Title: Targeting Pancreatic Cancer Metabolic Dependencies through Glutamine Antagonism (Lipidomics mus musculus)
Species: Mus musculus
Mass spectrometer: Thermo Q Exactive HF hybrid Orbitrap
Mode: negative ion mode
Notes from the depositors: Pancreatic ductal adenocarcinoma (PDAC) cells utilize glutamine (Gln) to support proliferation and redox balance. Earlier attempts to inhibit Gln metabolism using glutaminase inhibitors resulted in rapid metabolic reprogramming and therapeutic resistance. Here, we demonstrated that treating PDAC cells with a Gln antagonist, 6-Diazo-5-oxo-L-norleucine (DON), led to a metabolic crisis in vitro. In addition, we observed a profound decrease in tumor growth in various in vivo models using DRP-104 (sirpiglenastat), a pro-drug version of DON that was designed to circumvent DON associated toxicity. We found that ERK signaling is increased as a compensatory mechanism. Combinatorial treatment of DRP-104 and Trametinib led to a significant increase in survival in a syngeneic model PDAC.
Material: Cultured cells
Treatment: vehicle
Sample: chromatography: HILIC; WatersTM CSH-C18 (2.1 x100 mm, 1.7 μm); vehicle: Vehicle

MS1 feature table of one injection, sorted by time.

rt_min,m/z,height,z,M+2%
19.65,359.1718,4.2e4,-,-
19.65,407.2292,4.1e4,-,-
19.65,373.1873,4.1e4,-,-
19.65,372.2033,3.9e4,-,-
19.65,361.2238,3.9e4,-,-
19.65,403.1979,3.7e4,-,-
19.65,392.2297,3.7e4,-,-
19.65,419.2294,3.7e4,-,-
19.65,367.1977,3.6e4,-,-
19.65,358.1877,3.6e4,-,-
19.65,395.2290,3.6e4,-,-
19.65,423.2243,3.5e4,-,-
19.65,420.2246,3.5e4,-,-
19.65,378.2138,3.5e4,-,-
19.65,389.1824,3.5e4,-,-
19.65,437.2399,3.5e4,-,-
19.65,381.2135,3.5e4,-,-
19.65,389.2188,3.4e4,-,-
19.65,395.1927,3.4e4,-,-
19.65,407.1929,3.4e4,-,-
19.65,359.2082,3.4e4,-,-
19.65,376.2346,3.4e4,-,-
19.65,353.1822,3.4e4,-,-
19.65,353.2186,3.3e4,-,-
19.65,375.1666,3.3e4,-,-
19.65,387.2031,3.2e4,-,-
19.65,404.2296,3.2e4,-,-
19.65,421.2086,3.2e4,-,-
19.65,388.1984,3.2e4,-,-
19.65,422.2402,3.2e4,-,-
19.65,409.2084,3.1e4,-,-
19.65,421.2450,3.1e4,-,-
19.65,374.2190,3.1e4,-,-
19.65,449.2399,3.0e4,-,-
19.65,394.2086,3.0e4,-,-
19.65,357.1925,3.0e4,-,-
19.65,381.1772,3.0e4,-,-
19.65,418.2454,3.0e4,-,-
19.65,401.2186,2.9e4,-,-
19.65,406.2452,2.9e4,-,-
19.65,419.1930,2.9e4,-,-
19.65,422.2039,2.9e4,-,-
19.65,436.2193,2.9e4,-,-
19.65,448.2559,2.8e4,-,-
19.65,356.2084,2.8e4,-,-
19.65,408.2244,2.8e4,-,-
19.65,386.2191,2.8e4,-,-
19.65,388.2348,2.8e4,-,-
19.65,367.2341,2.8e4,-,-
19.65,402.2140,2.7e4,-,-
19.65,438.2349,2.7e4,-,-
19.65,451.2556,2.7e4,-,-
19.65,405.2499,2.7e4,-,-
19.65,364.2347,2.7e4,-,-
19.65,358.2241,2.7e4,-,-
19.65,450.2351,2.7e4,-,-
19.65,434.2400,2.6e4,-,-
19.65,417.2138,2.6e4,-,-
19.65,435.2242,2.6e4,-,-
19.65,480.2456,2.5e4,-,-
19.65,453.2349,2.5e4,-,-
19.65,425.2399,2.5e4,-,-
19.65,433.2084,2.5e4,-,-
19.65,436.2557,2.5e4,-,-
19.65,467.2503,2.5e4,-,-
19.65,424.2196,2.5e4,-,-
19.65,430.2452,2.5e4,-,-
19.65,423.2607,2.4e4,-,-
19.65,420.2610,2.4e4,-,-
19.65,452.2507,2.4e4,-,-
19.65,366.2137,2.4e4,-,-
19.65,478.2663,2.4e4,-,-
19.65,448.2194,2.4e4,-,-
19.65,446.2402,2.4e4,-,-
19.65,433.2449,2.4e4,-,-
19.65,465.2349,2.3e4,-,-
19.65,447.2244,2.3e4,-,-
19.65,432.2609,2.3e4,-,-
19.65,380.2295,2.3e4,-,-
19.65,434.2037,2.3e4,-,-
19.65,352.1982,2.3e4,-,-
19.65,460.2559,2.3e4,-,-
19.65,494.2613,2.3e4,-,-
19.65,405.1771,2.3e4,-,-
19.65,371.2080,2.3e4,-,-
19.65,463.2557,2.2e4,-,-
19.65,451.2193,2.2e4,-,-
19.65,385.1876,2.2e4,-,-
19.65,455.2505,2.2e4,-,-
19.65,466.2662,2.2e4,-,-
19.65,437.2037,2.2e4,-,-
19.65,360.2397,2.2e4,-,-
19.65,465.2710,2.1e4,-,-
19.65,414.2142,2.1e4,-,-
19.65,482.2613,2.1e4,-,-
19.65,461.2403,2.1e4,-,-
19.65,383.1928,2.1e4,-,-
19.65,510.2560,2.1e4,-,-
19.65,410.2038,2.1e4,-,-
19.65,431.2293,2.1e4,-,-
19.65,493.2662,2.0e4,-,-
19.65,490.2663,2.0e4,-,-
19.65,397.2084,2.0e4,-,-
19.65,468.2455,2.0e4,-,-
19.65,439.2191,2.0e4,-,-
19.65,401.1823,2.0e4,-,-
19.65,477.2711,2.0e4,-,-
19.65,449.2763,2.0e4,-,-
19.65,464.2870,1.9e4,-,-
19.65,410.2400,1.9e4,-,-
19.65,450.1987,1.9e4,-,-
19.65,389.2299,1.9e4,-,-
19.65,536.3081,1.9e4,-,-
19.65,506.2611,1.9e4,-,-
19.65,520.2768,1.9e4,-,-
19.65,372.2397,1.9e4,-,-
19.65,475.2665,1.9e4,-,-
19.65,371.1719,1.9e4,-,-
19.65,394.1723,1.9e4,-,-
19.65,421.2197,1.9e4,-,-
19.65,350.2190,1.8e4,-,-
19.65,355.1769,1.8e4,-,-
19.65,492.2821,1.8e4,-,-
19.65,396.1879,1.8e4,-,-
19.65,483.2454,1.8e4,-,-
19.65,509.2608,1.8e4,-,-
19.65,504.2821,1.8e4,-,-
19.65,496.2406,1.8e4,-,-
19.65,462.2716,1.8e4,-,-
19.65,357.2036,1.8e4,-,-
19.65,469.2660,1.8e4,-,-
19.65,424.2558,1.8e4,-,-
19.65,464.2142,1.8e4,-,-
19.65,524.2718,1.7e4,-,-
19.65,538.2876,1.7e4,-,-
19.65,496.2769,1.7e4,-,-
19.65,354.1927,1.7e4,-,-
19.65,445.2455,1.7e4,-,-
19.65,511.2765,1.7e4,-,-
19.65,370.2239,1.7e4,-,-
19.65,525.2926,1.7e4,-,-
19.65,431.2404,1.7e4,-,-
19.65,404.2659,1.7e4,-,-
19.65,401.2299,1.7e4,-,-
19.65,422.2767,1.7e4,-,-
19.65,423.1879,1.7e4,-,-
19.65,495.2818,1.7e4,-,-
19.65,483.2817,1.7e4,-,-
19.65,479.2868,1.7e4,-,-
19.65,488.2509,1.7e4,-,-
19.65,446.2765,1.6e4,-,-
19.65,361.2349,1.6e4,-,-
19.65,510.2924,1.6e4,-,-
19.65,461.2510,1.6e4,-,-
19.65,494.2250,1.6e4,-,-
19.65,441.2347,1.6e4,-,-
19.65,426.1988,1.6e4,-,-
19.65,369.2133,1.6e4,-,-
19.65,373.2348,1.6e4,-,-
19.65,460.2197,1.6e4,-,-
19.65,383.2291,1.6e4,-,-
19.65,491.2505,1.6e4,-,-
19.65,494.2977,1.6e4,-,-
19.65,536.2718,1.6e4,-,-
19.65,456.2453,1.6e4,-,-
19.65,497.2976,1.6e4,-,-
19.65,552.3036,1.6e4,-,-
19.65,442.2299,1.6e4,-,-
19.65,396.2242,1.6e4,-,-
19.65,350.1825,1.6e4,-,-
19.65,518.2611,1.5e4,-,-
19.65,463.2194,1.5e4,-,-
19.65,484.2405,1.5e4,-,-
19.65,522.2561,1.5e4,-,-
19.65,431.1931,1.5e4,-,-
19.65,471.2453,1.5e4,-,-
19.65,368.2080,1.5e4,-,-
19.65,499.2768,1.5e4,-,-
19.65,506.2974,1.5e4,-,-
19.65,449.2509,1.5e4,-,-
19.65,406.1724,1.5e4,-,-
19.65,449.2037,1.5e4,-,-
19.65,445.2091,1.5e4,-,-
19.65,385.2240,1.5e4,-,-
19.65,458.2405,1.5e4,-,-
19.65,391.2456,1.5e4,-,-
19.65,509.2972,1.5e4,-,-
19.65,411.1878,1.5e4,-,-
19.65,369.1927,1.5e4,-,-
19.65,523.2766,1.4e4,-,-
19.65,476.2871,1.4e4,-,-
19.65,444.2610,1.4e4,-,-
19.65,447.2715,1.4e4,-,-
19.65,534.2925,1.4e4,-,-
19.65,433.2559,1.4e4,-,-
19.65,456.2093,1.4e4,-,-
19.65,479.2615,1.4e4,-,-
19.65,431.2657,1.4e4,-,-
19.65,540.3033,1.4e4,-,-
19.65,382.2088,1.4e4,-,-
